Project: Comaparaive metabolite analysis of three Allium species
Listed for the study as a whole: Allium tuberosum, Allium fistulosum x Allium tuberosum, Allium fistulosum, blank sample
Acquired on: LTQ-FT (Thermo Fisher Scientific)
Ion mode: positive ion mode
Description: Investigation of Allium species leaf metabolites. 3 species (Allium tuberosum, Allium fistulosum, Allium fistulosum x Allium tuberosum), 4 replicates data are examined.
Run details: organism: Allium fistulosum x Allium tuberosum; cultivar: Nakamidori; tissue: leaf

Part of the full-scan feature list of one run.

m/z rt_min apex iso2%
391.285 42.60 1.5e4 -
254.175 42.63 4.5e4 -
213.149 42.63 2.7e4 -
758.555 42.63 1.9e4 -
778.540 42.66 8.4e4 -
1056.312 42.66 2.2e4 -
962.799 42.66 1.8e4 -
758.588 42.66 1.6e4 -
610.296 42.69 3.7e4 -
1133.745 42.69 3.5e4 -
378.028 42.69 2.7e4 -
389.105 42.69 2.5e4 -
280.249 42.72 1.8e4 -
380.026 42.72 1.7e4 -
1140.658 42.75 3.3e4 -
539.147 42.75 2.8e4 -
249.207 42.78 2.0e4 -
390.112 42.80 1.1e5 -
621.282 42.83 4.9e4 -
658.409 42.83 4.4e4 -
1407.795 42.83 2.4e4 -
463.137 42.85 3.1e4 -
1102.669 42.85 1.6e4 -
718.467 42.87 4.1e4 -
1056.094 42.87 3.8e4 -
378.029 42.87 3.6e4 -
343.267 42.87 1.9e4 -
551.426 42.87 1.6e4 -
583.434 42.90 9.1e4 -
236.185 42.90 7.6e4 -
376.032 42.90 3.8e4 -
224.012 42.90 3.2e4 -
599.411 42.92 9.2e4 -
315.094 42.92 8.1e4 -
391.109 42.94 7.4e4 -
584.437 42.94 5.6e4 -
249.206 42.94 3.5e4 -
345.282 42.97 2.0e4 -
481.158 42.99 2.2e4 -
483.051 42.99 2.1e4 -
805.546 42.99 1.7e4 -
810.842 42.99 1.6e4 -
311.995 42.99 1.6e4 -
599.401 42.99 1.5e4 -
537.142 43.01 2.3e4 -
1241.585 43.06 2.6e4 -
804.541 43.11 3.4e4 -
512.274 43.11 2.8e4 -
1056.814 43.11 1.5e4 -
519.140 43.13 4.4e4 -
463.137 43.13 2.9e4 -
717.528 43.13 1.9e4 -
316.093 43.13 1.7e4 -
540.613 43.16 1.0e5 -
470.358 43.16 2.1e4 -
554.168 43.16 1.6e4 -
236.184 43.19 9.4e4 -
465.128 43.19 6.9e4 -
266.233 43.19 2.5e4 -
791.533 43.19 2.4e4 -
619.437 43.22 4.6e4 -
810.436 43.25 4.2e4 -
279.305 43.25 3.1e4 -
810.339 43.25 1.5e4 -
389.117 43.28 4.4e4 -
867.239 43.28 2.9e4 -
648.232 43.28 2.2e4 -
624.282 43.28 1.7e4 -
962.549 43.28 1.6e4 -
621.282 43.31 9.3e4 -
320.332 43.31 7.7e4 -
1038.661 43.31 6.3e4 -
236.184 43.34 9.2e4 -
376.032 43.34 4.4e4 -
958.368 43.34 1.8e4 -
345.282 43.34 1.7e4 -
1138.048 43.34 1.5e4 -
320.333 43.37 5.8e4 -
1137.304 43.37 5.5e4 -
866.988 43.37 4.7e4 -
1139.013 43.40 2.4e4 -
810.873 43.40 2.0e4 -
775.538 43.40 1.7e4 -
1138.679 43.43 5.1e4 -
378.029 43.43 3.7e4 -
813.466 43.43 2.4e4 -
1243.590 43.43 1.6e4 -
1155.650 43.43 1.6e4 -
1138.345 43.46 1.1e5 -
391.111 43.46 7.1e4 -
675.192 43.46 2.7e4 -
392.109 43.46 1.6e4 -
1137.973 43.49 4.6e4 -
866.738 43.49 4.1e4 -
867.489 43.49 2.4e4 -
1136.969 43.49 2.3e4 -
537.141 43.49 2.2e4 -
517.338 43.52 3.4e4 -
866.488 43.52 2.6e4 -
554.168 43.52 2.2e4 -
1230.509 43.52 2.0e4 -
1495.679 43.52 1.8e4 -
792.537 43.52 1.7e4 -
1229.551 43.55 9.8e4 34
382.030 43.55 3.0e4 -
1137.712 43.55 2.6e4 -
321.335 43.55 2.0e4 -
391.109 43.58 8.1e4 -
556.175 43.58 2.7e4 -
958.868 43.58 2.3e4 -
621.282 43.61 1.0e5 -
1241.494 43.61 8.3e4 41
1137.639 43.61 4.6e4 -
648.734 43.61 1.9e4 -
1241.625 43.61 1.8e4 -
621.230 43.61 1.5e4 -
540.940 43.64 2.5e4 -
1229.506 43.64 2.2e4 -
548.336 43.67 4.5e4 -
776.235 43.70 1.7e4 -
673.325 43.73 6.0e4 -
779.544 43.73 3.8e4 -
672.425 43.76 2.3e4 -
308.001 43.82 3.6e4 -
389.120 43.82 3.1e4 -
311.995 43.82 1.6e4 -
315.093 43.85 4.5e4 -
1138.304 43.85 1.5e4 -
224.012 43.88 2.4e4 -
704.212 43.88 2.1e4 -
381.036 43.91 4.6e4 -
391.285 43.94 1.8e4 -
643.210 43.94 1.7e4 -
465.128 43.97 8.9e4 -
654.436 43.97 3.3e4 -
716.525 44.00 4.0e4 -
537.142 44.00 3.3e4 -
378.029 44.00 3.3e4 -
249.207 44.00 2.7e4 -
811.907 44.03 2.0e4 -
198.185 44.03 1.5e4 -
818.415 44.06 1.9e4 -
297.137 44.06 1.8e4 -
810.382 44.09 3.3e4 -
391.264 44.09 2.3e4 -
757.559 44.09 1.8e4 -
345.282 44.14 2.2e4 -
392.109 44.14 1.8e4 -
390.107 44.14 1.8e4 -
554.168 44.14 1.8e4 -
236.184 44.17 1.0e5 -
379.040 44.17 9.3e4 -
376.032 44.17 4.4e4 -
540.605 44.23 3.3e4 -
224.012 44.23 1.9e4 -
480.158 44.26 5.9e4 -
463.126 44.26 4.8e4 -
266.233 44.26 2.3e4 -
380.027 44.32 2.2e4 -
485.266 44.41 7.6e4 -
376.032 44.41 4.9e4 -
758.589 44.41 1.6e4 -
1118.691 44.41 1.5e4 -
249.206 44.44 3.4e4 -
470.358 44.44 2.1e4 -
541.283 44.47 4.5e4 -
779.569 44.47 3.2e4 -
812.421 44.47 2.2e4 -
602.430 44.47 2.2e4 -
376.027 44.47 1.7e4 -
1231.558 44.47 1.7e4 -
601.427 44.53 2.7e4 -
942.627 44.53 2.0e4 -
617.516 44.56 3.5e4 -
224.012 44.56 2.0e4 -
391.263 44.56 1.6e4 -
811.440 44.56 1.6e4 -
477.280 44.59 4.0e4 -
378.029 44.59 3.8e4 -
811.405 44.59 3.8e4 -
619.437 44.59 2.0e4 -
609.312 44.59 1.9e4 -
1267.720 44.62 3.3e4 -
537.159 44.62 2.1e4 -
810.873 44.62 2.0e4 -
958.651 44.62 1.7e4 -
1495.693 44.62 1.7e4 -
736.494 44.62 1.6e4 -
555.184 44.62 1.5e4 -
705.423 44.66 1.9e4 -
804.541 44.66 1.6e4 -
378.029 44.69 3.3e4 -
753.569 44.69 3.3e4 -
777.235 44.69 1.6e4 -
223.512 44.72 1.7e4 -
485.768 44.75 3.5e4 -
676.421 44.78 4.9e4 -
484.768 44.78 1.9e4 -
521.137 44.78 1.8e4 -
845.815 44.78 1.6e4 -
